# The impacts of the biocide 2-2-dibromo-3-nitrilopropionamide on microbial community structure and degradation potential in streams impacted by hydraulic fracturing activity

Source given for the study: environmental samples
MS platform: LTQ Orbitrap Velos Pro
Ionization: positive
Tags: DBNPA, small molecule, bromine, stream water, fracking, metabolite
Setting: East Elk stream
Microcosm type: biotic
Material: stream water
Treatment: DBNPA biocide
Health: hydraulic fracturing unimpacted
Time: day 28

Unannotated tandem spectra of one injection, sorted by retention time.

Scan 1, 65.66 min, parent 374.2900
201.1017 = 6
210.0546 = 8
221.9698 = 5
255.2321 = 10
281.0929 = 26
294.9846 = 11
311.2220 = 29
329.0569 = 13
329.2325 = 34
330.0540 = 4
332.0563 = 6
338.2155 = 9
345.8712 = 9
347.0665 = 91
356.0745 = 100
356.2269 = 55
356.3510 = 4
357.0766 = 7

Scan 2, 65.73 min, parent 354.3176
295.2813 = 11
313.2921 = 100
319.3001 = 3
331.3027 = 86
337.3100 = 6

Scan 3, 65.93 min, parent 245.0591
155.9990 = 3
161.1324 = 4
171.0224 = 43
189.0331 = 94
199.0286 = 40
199.0538 = 89
217.0647 = 9
227.0600 = 100

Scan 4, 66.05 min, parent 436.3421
209.1649 = 27
210.1489 = 18
210.1684 = 8
211.1523 = 5
226.1915 = 57
227.1950 = 16
228.1591 = 5
335.2443 = 6
336.2283 = 100
337.2318 = 56
357.8780 = 4
391.3421 = 51
417.3225 = 30
418.3260 = 24

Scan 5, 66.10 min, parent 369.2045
210.1488 = 3
324.3260 = 8
337.2121 = 46
351.0693 = 100

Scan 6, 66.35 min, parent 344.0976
108.0444 = 52
209.1649 = 100
210.1682 = 11
227.1755 = 38
228.1788 = 7
234.9995 = 5
262.9944 = 5
264.8804 = 6
265.8689 = 29
265.8876 = 7
297.0623 = 4
298.0700 = 26
300.1246 = 5
325.2959 = 13
326.2886 = 23
334.2576 = 10
335.0922 = 31
344.0932 = 14

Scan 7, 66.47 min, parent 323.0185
213.0546 = 5
251.0339 = 11
295.0238 = 14
304.0242 = 100
305.0276 = 33
306.0761 = 3
323.0189 = 10

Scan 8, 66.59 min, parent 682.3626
436.3379 = 3
437.3396 = 6
582.2488 = 5
637.3087 = 4
638.3109 = 100
664.5123 = 58
665.5139 = 8

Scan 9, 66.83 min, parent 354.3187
182.9985 = 3
209.9793 = 3
266.9989 = 9
285.0106 = 7
295.2811 = 9
309.1514 = 13
309.2267 = 6
313.2921 = 100
319.2982 = 7
322.9425 = 3
331.3029 = 90
336.0878 = 3
336.2263 = 5
336.3254 = 4
337.2118 = 5
337.3106 = 12

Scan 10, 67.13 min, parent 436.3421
209.1649 = 25
210.1489 = 22
210.1683 = 10
211.1523 = 6
226.1915 = 56
227.1951 = 19
228.1600 = 4
309.2535 = 4
335.2437 = 5
336.2282 = 100
337.2315 = 72
391.2845 = 8
391.3423 = 31
417.3224 = 28
418.3256 = 34

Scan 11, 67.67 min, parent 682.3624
582.2437 = 4
637.3058 = 7
638.3091 = 100
664.5102 = 58
665.5098 = 6

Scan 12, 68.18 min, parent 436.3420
209.1649 = 28
210.1489 = 22
210.1681 = 11
211.1523 = 9
226.1914 = 52
227.1949 = 22
228.1598 = 6
309.2541 = 3
335.2440 = 6
336.2281 = 98
337.2317 = 100
391.0593 = 6
391.2850 = 14
391.3421 = 18
417.3224 = 26
418.1089 = 9
418.3257 = 37

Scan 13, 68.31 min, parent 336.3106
210.1489 = 65
210.1685 = 9
291.2533 = 15
292.2563 = 100
319.3021 = 3

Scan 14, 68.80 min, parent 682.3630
435.3347 = 3
436.3394 = 7
437.3421 = 8
581.2468 = 5
637.3089 = 93
663.5109 = 100
664.5129 = 12

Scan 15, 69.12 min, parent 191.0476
52.9674 = 5
78.0328 = 5
83.0923 = 5
98.9422 = 5
103.9802 = 6
106.8823 = 6
116.9957 = 20
119.0114 = 12
119.1621 = 5
129.9585 = 8
133.1564 = 5
134.8651 = 5
144.9824 = 12
145.0271 = 25
145.9900 = 83
163.0376 = 21
175.0489 = 100
175.9668 = 6

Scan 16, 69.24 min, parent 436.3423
127.8756 = 4
209.1647 = 16
210.1489 = 15
210.1687 = 7
211.1523 = 9
226.1915 = 38
227.1948 = 28
228.1591 = 5
229.1623 = 3
326.2821 = 4
336.2281 = 49
337.2315 = 100
391.2838 = 12
391.3419 = 20
394.1487 = 3
417.3217 = 5
418.1086 = 6
418.3258 = 42

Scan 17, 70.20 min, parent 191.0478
61.0474 = 3
78.0743 = 3
81.9589 = 3
87.0050 = 3
88.9125 = 3
116.9870 = 8
116.9958 = 12
119.0111 = 8
129.9585 = 18
144.9823 = 8
145.0271 = 22
145.9899 = 63
147.0416 = 4
163.0379 = 12
171.9058 = 3
175.0488 = 100
175.9644 = 4
184.8088 = 4

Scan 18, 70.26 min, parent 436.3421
209.1648 = 29
210.1489 = 27
210.1682 = 13
211.1521 = 8
226.1914 = 57
227.1947 = 23
228.1604 = 4
309.2537 = 4
326.2808 = 3
335.2446 = 3
336.2281 = 100
337.2315 = 86
391.2842 = 13
391.3431 = 6
417.3225 = 28
418.3260 = 40

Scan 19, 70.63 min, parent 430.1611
141.1514 = 5
151.8407 = 5
208.0372 = 5
208.9543 = 8
236.2782 = 5
250.0061 = 5
272.9347 = 5
274.8560 = 5
298.3508 = 5
300.7009 = 5
318.9219 = 18
320.9190 = 28
334.3262 = 5
342.0165 = 7
368.0771 = 11
385.1028 = 100
402.0576 = 6
413.0762 = 24

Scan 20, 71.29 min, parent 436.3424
168.1848 = 3
209.1649 = 18
210.1487 = 11
210.1680 = 14
211.1523 = 6
226.1914 = 37
227.1948 = 25
303.7304 = 3
316.8480 = 3
336.2282 = 40
337.2316 = 100
375.8361 = 4
391.2843 = 27
393.0322 = 4
418.3261 = 45
423.7712 = 4

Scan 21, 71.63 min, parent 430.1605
105.8626 = 7
136.0237 = 6
191.9923 = 6
295.9413 = 7
300.9106 = 8
315.1431 = 6
318.9224 = 18
320.9193 = 38
342.0200 = 7
368.0758 = 9
385.1029 = 100
403.3558 = 7
413.0764 = 28

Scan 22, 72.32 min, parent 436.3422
209.1648 = 24
210.1489 = 21
210.1682 = 15
211.1523 = 10
226.1914 = 46
227.1946 = 28
228.1597 = 5
236.7868 = 5
309.2529 = 5
335.2439 = 6
336.2282 = 72
337.2316 = 100
337.9730 = 6
375.8378 = 10
391.2838 = 43
392.8359 = 5
417.3221 = 16
418.3258 = 49

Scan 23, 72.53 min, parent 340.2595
209.1651 = 4
210.1489 = 23
227.1755 = 17
228.1595 = 6
276.7278 = 100
277.2296 = 32
322.0347 = 24
331.2541 = 68
331.7558 = 22

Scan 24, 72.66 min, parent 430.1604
106.9973 = 4
138.9154 = 4
165.8495 = 5
201.0747 = 5
209.7868 = 5
218.1624 = 5
245.7755 = 4
281.1465 = 5
284.6955 = 5
318.9225 = 16
320.9193 = 36
342.7758 = 4
349.9879 = 5
368.0753 = 9
384.7652 = 6
385.1031 = 100
385.8987 = 4
413.0774 = 25

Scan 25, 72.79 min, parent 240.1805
77.9485 = 3
83.9384 = 3
106.0559 = 4
120.0234 = 7
136.0057 = 5
139.8657 = 3
144.8425 = 4
151.0289 = 9
195.1227 = 36
196.9918 = 4
203.7968 = 3
205.7866 = 4
207.9147 = 3
221.9942 = 4
222.9930 = 100
223.9768 = 57
226.0956 = 4
231.0606 = 3

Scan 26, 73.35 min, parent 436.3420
135.0661 = 6
146.1862 = 6
209.1650 = 16
210.1491 = 11
210.1676 = 10
211.1545 = 7
226.1915 = 29
227.1945 = 24
277.3329 = 6
336.2280 = 37
337.2315 = 100
351.2564 = 8
391.2843 = 56
403.6937 = 6
409.8769 = 7
417.3226 = 11
418.0650 = 6
418.3253 = 38

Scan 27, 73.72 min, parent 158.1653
96.9609 = 3
106.9919 = 4
113.0597 = 11
114.0914 = 42
140.1070 = 100

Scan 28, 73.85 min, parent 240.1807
120.0233 = 4
136.0058 = 4
151.0297 = 5
152.0322 = 5
195.1227 = 28
222.9929 = 100
223.9771 = 54

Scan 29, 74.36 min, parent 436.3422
120.0235 = 7
180.8537 = 4
209.1648 = 15
210.1492 = 13
210.1679 = 12
211.1521 = 7
226.1912 = 37
227.1953 = 22
228.1598 = 5
336.2282 = 67
337.2314 = 59
337.9720 = 13
375.8376 = 9
391.2844 = 100
391.8919 = 5
410.9097 = 5
417.3226 = 14
418.3265 = 31

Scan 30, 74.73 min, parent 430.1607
120.0236 = 11
159.9872 = 5
178.8659 = 5
192.8792 = 5
194.0643 = 6
198.1978 = 6
208.9533 = 17
210.9501 = 6
273.7508 = 6
285.2210 = 5
318.9223 = 48
319.9272 = 9
320.9190 = 90
368.0775 = 7
378.2042 = 6
385.1033 = 100
407.7697 = 6
413.0769 = 22

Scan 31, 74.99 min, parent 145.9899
67.9974 = 8
90.9478 = 5
100.9925 = 8
117.9950 = 81
118.0188 = 41
120.0239 = 8
129.0237 = 26
129.1022 = 100
132.0320 = 6
134.8566 = 6
134.9254 = 6
142.9939 = 6

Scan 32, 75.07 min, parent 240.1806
120.0237 = 8
195.1227 = 38
195.9368 = 3
221.9952 = 5
222.9929 = 100
223.9770 = 63
237.2684 = 3

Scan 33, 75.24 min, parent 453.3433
209.1649 = 15
210.1683 = 5
226.1915 = 5
336.2282 = 10
337.2317 = 6
435.3332 = 30
436.3365 = 100

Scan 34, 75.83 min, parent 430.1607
120.0237 = 10
136.8660 = 5
144.9651 = 5
183.9844 = 4
208.9531 = 26
318.9222 = 43
319.9253 = 14
320.9192 = 100
342.0185 = 17
368.0761 = 12
375.1486 = 5
378.0773 = 5
385.1031 = 81
413.0773 = 14

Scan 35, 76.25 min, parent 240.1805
59.0331 = 3
69.9593 = 4
94.8953 = 4
120.0239 = 11
125.8318 = 4
136.0759 = 4
141.0485 = 4
182.9059 = 4
195.1227 = 33
222.9930 = 100
223.9770 = 45

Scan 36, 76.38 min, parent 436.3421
120.0239 = 7
166.1613 = 6
209.1649 = 10
210.1485 = 13
226.1916 = 14
227.1949 = 13
253.1440 = 6
270.8219 = 6
292.3037 = 6
324.9139 = 8
336.2278 = 28
337.2318 = 45
337.9725 = 14
391.2845 = 100
392.8330 = 6
392.9039 = 9
418.3253 = 23
432.8015 = 6

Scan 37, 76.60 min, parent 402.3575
121.0551 = 5
121.8674 = 6
150.1072 = 6
163.2079 = 5
181.8312 = 5
194.9320 = 6
195.9635 = 5
207.0077 = 6
258.1876 = 6
259.8058 = 6
354.2686 = 6
370.2409 = 23
384.7662 = 100
400.7991 = 7

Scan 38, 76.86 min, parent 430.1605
120.0236 = 23
133.1295 = 5
168.1427 = 5
205.8359 = 5
208.9531 = 23
210.9496 = 8
214.9519 = 8
242.8452 = 7
269.0752 = 5
278.0463 = 5
318.9224 = 48
319.9248 = 12
320.9192 = 100
342.0178 = 33
368.0777 = 12
371.1819 = 6
385.1031 = 93
413.0764 = 16

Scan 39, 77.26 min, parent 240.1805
120.0236 = 9
136.0056 = 3
151.0604 = 3
152.0333 = 4
170.0915 = 3
195.1228 = 34
206.1586 = 3
220.9766 = 3
221.9619 = 3
222.9930 = 100
223.9769 = 52

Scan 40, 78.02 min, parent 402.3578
115.0506 = 5
120.0239 = 8
132.9225 = 5
171.8452 = 5
209.1825 = 6
219.2466 = 5
268.9481 = 5
305.1250 = 5
331.0675 = 6
352.2456 = 5
357.0702 = 12
370.2435 = 11
384.7661 = 100

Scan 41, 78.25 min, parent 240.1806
72.0104 = 3
97.0708 = 4
136.0059 = 4
144.0342 = 4
195.1227 = 28
209.7681 = 3
221.9962 = 5
222.9930 = 100
223.9770 = 59
227.7734 = 4

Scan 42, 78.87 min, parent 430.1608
120.0236 = 14
158.8385 = 6
183.9758 = 5
196.1403 = 6
199.0482 = 7
199.1717 = 7
208.9531 = 30
210.9508 = 8
291.9359 = 7
310.9364 = 6
318.9224 = 63
320.9190 = 100
322.2145 = 6
333.7636 = 6
342.0159 = 15
368.0774 = 10
385.1031 = 93
413.0766 = 17

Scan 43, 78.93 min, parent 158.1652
96.9608 = 8
106.9917 = 6
113.0597 = 12
114.0914 = 40
140.1070 = 100

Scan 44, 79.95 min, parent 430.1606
120.0235 = 7
152.0895 = 4
164.0306 = 6
193.0134 = 4
208.9534 = 22
210.9503 = 13
212.0837 = 5
238.1567 = 5
285.8292 = 6
292.3519 = 4
318.9223 = 55
319.9250 = 8
320.9191 = 100
342.0176 = 19
360.0280 = 9
385.1031 = 68
394.2074 = 4
413.0780 = 14
